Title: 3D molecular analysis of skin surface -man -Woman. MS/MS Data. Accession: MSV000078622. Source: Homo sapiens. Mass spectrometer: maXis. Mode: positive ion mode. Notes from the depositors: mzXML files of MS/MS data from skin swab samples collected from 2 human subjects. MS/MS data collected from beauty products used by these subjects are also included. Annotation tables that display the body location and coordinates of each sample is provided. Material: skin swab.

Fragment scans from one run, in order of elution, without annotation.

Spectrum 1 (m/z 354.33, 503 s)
115.06 278; 129.07 304; 215.01 271; 253.24 443; 269.22 251; 295.28 324; 296.29 337; 301.22 278; 313.29 999; 314.30 351; 331.30 490; 334.31 278; 354.28 423; 354.31 503

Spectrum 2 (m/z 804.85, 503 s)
124.31 472; 226.95 999; 293.16 370; 308.23 379; 362.93 389; 397.35 407; 431.92 407; 544.83 435; 722.83 379; 733.04 398; 764.16 472; 770.85 407; 802.07 453; 803.21 398

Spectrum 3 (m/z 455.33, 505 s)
116.46 44; 191.64 250; 265.99 213; 320.86 330; 365.03 316; 422.79 228; 453.23 176; 453.31 235; 453.80 206; 455.18 301; 455.24 257; 455.33 999

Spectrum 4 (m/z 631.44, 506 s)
158.97 174; 226.95 203; 294.94 331; 306.22 232; 308.91 250; 362.93 999; 363.93 151; 376.88 192; 430.92 349; 492.74 180; 498.91 174; 610.35 279; 628.35 226; 631.45 552

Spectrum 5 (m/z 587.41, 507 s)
168.10 138; 177.38 123; 180.64 165; 226.95 245; 302.20 129; 312.94 156; 362.93 129; 368.86 135; 473.39 123; 584.39 132; 584.88 132; 585.40 159; 587.36 141; 587.42 999

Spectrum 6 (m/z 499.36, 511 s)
152.12 133; 198.90 110; 225.75 120; 226.95 546; 238.92 123; 320.86 203; 348.70 120; 362.92 118; 367.25 115; 475.40 125; 480.30 148; 496.32 110; 496.82 128; 499.36 999

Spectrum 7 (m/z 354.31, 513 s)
84.83 333; 86.80 282; 97.05 393; 113.08 464; 125.13 444; 131.09 514; 226.95 393; 258.38 343; 313.28 404; 315.47 393; 331.31 938; 349.32 424; 354.28 545; 354.32 999

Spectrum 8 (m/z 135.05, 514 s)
76.97 342; 78.22 412; 103.89 412; 108.08 377; 120.08 491; 121.09 762; 135.05 999; 135.10 324

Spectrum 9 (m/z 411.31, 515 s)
134.31 159; 135.30 100; 177.17 133; 185.89 126; 215.01 43; 237.13 179; 329.23 83; 332.73 73; 343.91 33; 346.18 96; 407.51 146; 409.71 93; 411.31 999; 411.40 199

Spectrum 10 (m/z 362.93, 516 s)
89.72 277; 100.25 482; 226.95 999; 227.95 330; 234.10 401; 249.11 339; 294.94 285; 296.67 303; 304.47 401; 360.20 312; 360.67 294; 361.33 303; 363.17 294; 363.23 401

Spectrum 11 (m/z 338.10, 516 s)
111.99 324; 137.13 370; 171.28 426; 192.89 500; 198.48 305; 234.87 305; 241.67 315; 276.15 342; 301.88 315; 310.25 388; 335.36 287; 336.36 351; 338.11 999; 338.34 629

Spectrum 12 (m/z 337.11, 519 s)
102.00 274; 121.01 81; 139.15 193; 188.49 23; 199.18 154; 204.00 120; 217.89 131; 241.24 177; 282.16 185; 303.30 228; 319.30 116; 337.10 999; 337.38 112

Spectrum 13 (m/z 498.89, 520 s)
108.54 123; 158.96 129; 219.55 95; 226.29 127; 226.95 446; 227.92 90; 227.96 103; 259.02 125; 294.94 157; 362.93 999; 430.91 146; 496.31 164; 497.38 209; 498.94 101

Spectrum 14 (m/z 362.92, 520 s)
90.98 631; 123.34 552; 158.96 999; 177.11 644; 214.56 513; 224.93 486; 226.95 946; 243.12 683; 298.03 670; 321.87 513; 327.53 592; 361.19 500; 361.23 486; 361.32 605

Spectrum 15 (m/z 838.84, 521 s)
158.96 333; 184.55 325; 226.95 999; 228.96 372; 333.21 356; 362.92 805; 382.92 333; 566.89 503; 663.38 325; 700.83 310; 702.88 651; 775.45 333; 838.70 341; 838.85 999

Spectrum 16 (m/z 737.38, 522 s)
226.95 999; 269.96 463; 306.32 427; 321.25 427; 338.12 545; 362.92 627; 381.30 454; 430.92 400; 445.20 463; 566.89 463; 690.02 400; 712.77 445; 727.19 545; 734.64 400

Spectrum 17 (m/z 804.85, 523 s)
158.97 396; 218.92 379; 226.95 999; 362.92 431; 430.91 413; 498.90 388; 656.67 379; 755.71 431; 784.27 362; 796.08 603; 801.57 448; 802.07 672; 802.58 663; 802.80 439

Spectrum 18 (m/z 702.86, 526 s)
90.97 251; 127.15 240; 226.95 999; 362.93 688; 365.14 699; 366.14 246; 430.92 311; 566.89 688; 628.39 339; 677.46 246; 683.14 284; 686.07 273; 700.11 246; 702.86 442

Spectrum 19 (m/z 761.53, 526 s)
226.94 389; 284.26 284; 430.92 271; 450.90 265; 491.93 308; 538.78 271; 639.40 333; 725.51 370; 757.86 345; 758.21 647; 758.58 308; 759.07 247; 759.53 247; 761.54 999

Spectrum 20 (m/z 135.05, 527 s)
99.21 265; 101.51 836; 117.96 673; 120.08 856; 121.09 754; 135.05 999; 135.09 836

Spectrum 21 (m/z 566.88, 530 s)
114.54 322; 158.96 322; 226.95 999; 227.96 295; 251.14 268; 294.94 322; 362.93 758; 430.91 288; 431.91 275; 432.31 215; 503.60 309; 544.56 241; 565.31 228; 566.55 235

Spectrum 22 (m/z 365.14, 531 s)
77.04 29; 135.76 37; 149.40 29; 158.97 87; 159.97 32; 226.95 264; 243.10 28; 252.87 28; 316.89 29; 332.32 29; 337.87 36; 363.21 32; 363.34 34; 365.14 999

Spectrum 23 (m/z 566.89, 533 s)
158.97 241; 226.95 536; 294.94 456; 310.31 115; 325.21 134; 362.93 999; 366.15 205; 428.97 127; 430.91 448; 431.92 115; 478.59 154; 548.30 134; 554.08 144; 565.00 129

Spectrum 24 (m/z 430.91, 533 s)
90.98 156; 101.70 143; 144.43 152; 158.97 187; 180.98 134; 226.85 187; 226.90 143; 226.95 999; 227.95 161; 294.94 205; 361.33 232; 362.93 210; 388.87 143; 429.32 147

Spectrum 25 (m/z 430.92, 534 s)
109.37 125; 137.93 120; 158.96 95; 183.24 136; 226.95 999; 227.97 100; 229.69 100; 250.87 117; 294.94 131; 312.30 122; 343.77 103; 362.93 203; 365.14 114; 411.36 106

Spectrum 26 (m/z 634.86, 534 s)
205.72 299; 222.28 328; 226.95 561; 294.95 292; 362.92 321; 430.92 999; 432.92 343; 502.88 343; 566.86 328; 612.08 387; 631.46 467; 634.61 408; 634.71 350; 634.90 430

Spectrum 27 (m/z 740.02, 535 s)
200.96 620; 226.95 609; 311.30 528; 362.92 999; 605.81 563; 704.00 620; 715.16 689; 715.44 941; 719.48 712; 729.12 666; 737.07 551; 737.88 597; 739.68 563; 740.02 746

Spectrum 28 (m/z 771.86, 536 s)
140.09 175; 173.80 161; 226.95 999; 361.27 203; 362.93 292; 363.95 199; 431.92 165; 634.88 415; 737.65 203; 745.98 155; 751.47 161; 757.91 182; 763.68 206; 771.85 223

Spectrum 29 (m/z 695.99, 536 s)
255.12 353; 311.30 347; 456.75 313; 648.78 537; 653.07 333; 666.98 326; 676.85 333; 681.02 320; 693.52 415; 694.03 428; 694.42 435; 694.48 401; 695.99 999; 696.02 754

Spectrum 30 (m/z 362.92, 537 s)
108.18 242; 158.97 804; 159.97 313; 160.96 325; 169.73 254; 218.77 272; 226.95 999; 228.96 260; 237.64 254; 248.08 154; 335.16 236; 360.33 213; 361.33 177; 363.24 230

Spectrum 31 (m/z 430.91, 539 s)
127.47 133; 151.15 129; 158.97 323; 201.08 169; 201.84 147; 226.95 999; 288.87 155; 292.97 169; 294.95 133; 311.29 155; 362.92 291; 364.95 137; 429.22 169; 431.24 147

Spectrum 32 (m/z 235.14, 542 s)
102.20 460; 122.23 127; 149.15 313; 151.86 166; 155.85 360; 157.85 173; 176.10 340; 207.86 346; 210.29 53; 210.91 233; 231.99 326; 233.08 233; 235.13 999

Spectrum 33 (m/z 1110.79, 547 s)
226.95 830; 278.14 370; 337.09 379; 430.92 959; 432.92 330; 481.22 330; 566.87 330; 702.88 540; 804.83 354; 1084.28 362; 1086.37 346; 1108.86 419; 1108.91 370; 1110.80 999

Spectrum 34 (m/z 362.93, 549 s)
82.05 152; 114.47 171; 124.40 289; 158.96 911; 183.50 245; 196.10 196; 226.95 999; 249.15 235; 294.95 181; 296.95 181; 300.18 269; 334.45 186; 361.25 162; 361.33 235

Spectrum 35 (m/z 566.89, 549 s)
158.97 299; 226.95 999; 243.32 192; 294.94 176; 295.05 217; 360.34 197; 362.92 778; 364.92 209; 399.02 168; 408.22 172; 430.91 184; 474.94 168; 542.63 237; 564.35 172

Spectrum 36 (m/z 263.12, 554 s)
172.02 396; 180.98 347; 206.12 264; 222.19 264; 248.14 83; 261.03 363; 261.13 347; 263.12 999; 263.17 272; 263.20 231

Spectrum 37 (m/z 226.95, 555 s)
90.98 376; 98.96 440; 125.87 449; 132.10 302; 134.31 394; 143.95 257; 158.14 358; 158.97 999; 182.89 495; 227.07 101

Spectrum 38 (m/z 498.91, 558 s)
90.98 151; 120.56 126; 129.51 137; 158.97 119; 218.08 119; 224.93 133; 226.95 999; 229.82 129; 294.94 111; 361.23 111; 362.92 370; 430.91 119; 492.86 226; 496.79 158

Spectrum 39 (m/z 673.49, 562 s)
176.10 252; 226.95 274; 337.11 285; 362.92 318; 430.91 205; 498.90 187; 540.88 205; 545.35 187; 598.87 179; 626.73 198; 671.06 176; 671.45 241; 671.50 198; 673.48 999

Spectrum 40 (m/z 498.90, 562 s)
158.97 156; 168.75 54; 226.81 59; 226.83 61; 226.95 999; 227.96 110; 294.94 60; 330.54 65; 362.93 224; 364.94 66; 430.92 85; 496.33 91; 497.38 66; 498.94 57

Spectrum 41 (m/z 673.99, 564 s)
200.96 107; 264.36 98; 337.11 92; 435.13 94; 540.89 94; 607.50 92; 630.79 105; 643.39 137; 651.36 103; 670.51 101; 671.71 107; 672.09 101; 673.90 133; 673.99 999

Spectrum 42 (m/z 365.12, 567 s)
91.97 68; 158.86 61; 158.99 71; 163.07 68; 184.90 64; 201.86 68; 226.95 137; 250.88 61; 305.61 66; 362.20 71; 363.18 71; 363.25 64; 365.13 999; 365.24 87

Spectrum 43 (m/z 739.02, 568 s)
226.95 999; 233.18 397; 248.26 427; 362.91 488; 430.90 420; 430.92 473; 498.91 579; 689.44 404; 723.88 480; 725.89 473; 730.93 534; 735.73 412; 736.80 435; 739.02 511

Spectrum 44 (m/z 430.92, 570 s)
74.87 90; 158.96 227; 184.89 148; 226.32 101; 226.51 118; 226.95 999; 227.95 112; 294.93 93; 362.94 112; 365.14 123; 365.17 120; 429.32 101; 430.78 140; 431.25 120

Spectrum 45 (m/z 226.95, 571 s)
117.98 246; 158.96 999; 159.96 223; 172.37 46; 184.99 261; 225.15 292; 226.95 261; 227.15 230

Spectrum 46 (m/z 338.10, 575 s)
111.08 379; 144.78 260; 146.06 286; 146.97 300; 182.90 300; 200.97 280; 222.57 293; 230.31 379; 296.30 233; 315.43 286; 321.32 260; 336.56 266; 338.10 999; 338.34 300

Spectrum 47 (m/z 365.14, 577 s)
80.55 24; 144.36 24; 148.41 22; 158.96 87; 200.73 22; 213.19 29; 226.95 248; 227.96 52; 346.69 24; 362.23 24; 363.17 24; 364.81 23; 365.13 999; 365.24 26

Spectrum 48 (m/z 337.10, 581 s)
113.37 106; 144.98 82; 179.19 89; 226.96 80; 255.40 113; 276.90 77; 288.17 80; 319.30 101; 321.31 77; 332.75 97; 336.86 94; 337.10 999; 337.17 101; 337.23 97

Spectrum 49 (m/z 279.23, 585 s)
98.73 55; 175.15 458; 179.11 302; 209.13 339; 209.22 202; 277.14 412; 277.17 999; 277.54 137; 279.10 660; 279.15 385; 279.19 312

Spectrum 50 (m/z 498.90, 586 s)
90.59 101; 129.17 109; 130.08 88; 158.96 149; 191.97 141; 226.95 999; 228.96 106; 228.99 104; 294.93 85; 362.93 114; 430.93 93; 457.38 120; 496.69 106; 499.29 88

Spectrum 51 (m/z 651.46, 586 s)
103.66 241; 129.15 218; 161.80 246; 226.95 473; 514.85 218; 515.89 289; 582.29 218; 637.93 289; 647.45 265; 648.44 237; 649.47 355; 651.48 999; 651.76 265; 651.84 275

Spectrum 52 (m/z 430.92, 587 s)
101.57 89; 146.98 82; 158.96 157; 204.31 105; 226.95 999; 227.95 100; 229.40 84; 229.42 91; 240.75 109; 294.94 187; 312.30 89; 362.93 112; 363.92 105; 429.33 84

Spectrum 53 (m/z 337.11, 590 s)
81.59 79; 85.65 134; 97.25 148; 97.34 145; 122.68 140; 144.98 79; 260.71 90; 266.87 66; 268.26 88; 295.91 107; 321.31 167; 337.11 999; 337.16 115; 337.21 170

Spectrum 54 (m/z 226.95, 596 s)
90.98 60; 121.62 64; 143.96 64; 145.96 74; 158.96 999; 159.97 86; 162.97 72; 165.57 90; 165.88 140; 182.89 68; 184.10 102; 184.99 82; 227.13 64; 227.16 76

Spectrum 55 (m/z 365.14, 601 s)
147.01 51; 158.99 144; 172.97 51; 205.11 313; 208.55 161; 214.92 339; 243.09 313; 363.19 330; 365.13 999

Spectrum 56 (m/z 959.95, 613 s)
82.53 289; 114.42 86; 272.94 328; 288.92 203; 365.13 140; 440.85 195; 681.55 187; 860.16 164; 869.57 226; 911.63 234; 924.12 250; 934.13 242; 957.50 172; 959.98 999
